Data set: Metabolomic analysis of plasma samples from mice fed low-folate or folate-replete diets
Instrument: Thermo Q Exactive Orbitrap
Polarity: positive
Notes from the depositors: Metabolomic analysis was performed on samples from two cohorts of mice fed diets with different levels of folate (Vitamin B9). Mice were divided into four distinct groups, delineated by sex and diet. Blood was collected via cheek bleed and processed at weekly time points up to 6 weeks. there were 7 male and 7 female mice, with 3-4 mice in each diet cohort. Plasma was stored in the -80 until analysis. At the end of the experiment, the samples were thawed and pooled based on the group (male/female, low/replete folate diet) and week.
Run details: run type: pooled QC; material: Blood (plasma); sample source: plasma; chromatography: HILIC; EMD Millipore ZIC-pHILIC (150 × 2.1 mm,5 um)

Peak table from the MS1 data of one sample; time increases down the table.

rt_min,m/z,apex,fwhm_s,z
17.41,212.112,7.4e4,29,-
17.41,220.182,7.4e4,13,-
17.41,154.123,6.6e4,60,-
17.41,211.169,6.5e4,61,-
17.41,162.076,6.3e4,18,-
17.47,446.167,7.6e4,71,-
17.49,123.964,1.0e5,300,-
17.51,229.199,6.7e4,23,-
17.51,141.091,5.1e4,7,-
17.55,135.097,9.5e4,12,-
17.55,99.055,8.5e4,167,-
17.55,139.112,7.1e4,13,-
17.55,393.290,5.6e4,17,-
17.55,105.954,5.6e4,13,-
17.55,185.127,4.6e4,6,-
17.57,212.015,1.4e5,15,-
17.57,438.841,1.1e5,67,-
17.57,135.107,1.1e5,17,-
17.57,136.076,9.7e4,77,-
17.57,140.118,6.2e4,10,-
17.57,167.107,5.6e4,31,-
17.59,97.040,8.7e4,262,-
17.59,366.874,7.6e4,21,-
17.59,172.097,7.3e4,60,-
17.61,154.044,1.3e5,301,-
17.61,235.913,1.1e5,162,-
17.61,244.933,9.8e4,144,-
17.61,218.949,6.4e4,15,-
17.61,114.055,4.4e4,11,-
17.63,374.903,2.3e5,112,-
17.63,190.107,5.6e4,7,-
17.65,274.944,1.0e5,119,-
17.67,164.930,6.6e4,11,-
17.69,202.922,2.7e5,76,-
17.69,252.997,5.1e4,7,-
17.71,202.069,8.8e4,118,-
17.71,136.062,8.5e4,198,-
17.73,186.944,2.2e5,58,-
17.73,119.086,5.5e4,25,-
17.73,444.847,4.5e4,6,-
17.75,268.893,2.0e5,23,-
17.75,296.926,1.2e5,54,-
17.75,308.886,1.2e5,17,-
17.75,144.993,7.8e4,104,-
17.75,212.077,7.7e4,12,-
17.75,378.874,7.1e4,25,-
17.75,186.912,5.5e4,8,-
17.77,250.892,1.7e5,16,-
17.77,212.178,1.4e5,6,-
17.77,226.937,1.2e5,25,-
17.77,266.915,9.1e4,34,-
17.77,362.023,7.5e4,18,-
17.77,400.856,6.4e4,8,-
17.77,167.034,6.1e4,8,-
17.77,124.039,5.6e4,29,-
17.79,202.934,1.1e5,33,-
17.79,358.880,1.0e5,13,-
17.79,406.202,1.0e5,164,-
17.79,464.843,7.2e4,8,-
17.79,398.872,7.0e4,8,-
17.81,292.908,1.5e5,12,-
17.81,374.857,1.1e5,11,-
17.81,480.821,6.1e4,7,-
17.81,220.182,5.5e4,13,-
17.81,193.159,4.8e4,8,-
17.81,169.086,4.2e4,18,-
17.83,290.884,1.7e5,12,-
17.83,356.856,1.2e5,11,-
17.83,396.848,9.8e4,11,-
17.83,135.096,9.4e4,14,-
17.83,251.047,8.2e4,41,-
17.83,414.849,7.7e4,7,-
17.89,121.966,1.5e5,329,-
17.89,497.855,8.9e4,28,-
17.89,91.075,6.6e4,26,-
17.89,162.076,4.8e4,10,-
17.91,466.841,1.8e5,25,-
17.91,420.332,7.2e4,143,-
17.93,519.839,1.6e5,28,-
17.93,634.819,1.4e5,23,-
17.93,572.805,1.2e5,23,-
17.93,632.846,1.1e5,28,-
17.93,135.107,1.0e5,8,-
17.93,275.913,1.0e5,31,-
17.93,135.060,6.6e4,136,-
17.93,228.232,5.2e4,10,-
17.95,250.178,1.7e5,35,-
17.95,738.810,1.6e5,24,-
17.95,731.751,1.5e5,20,-
17.95,316.188,1.3e5,38,-
17.95,769.808,1.0e5,14,-
17.95,398.884,9.0e4,26,-
17.95,447.849,8.7e4,31,-
17.95,219.195,8.2e4,84,-
17.95,216.066,7.3e4,26,-
17.95,381.877,7.3e4,28,-
17.95,487.841,7.0e4,16,-
17.95,234.065,6.7e4,24,-
17.97,570.846,2.1e5,29,-
17.97,844.773,1.4e5,18,-
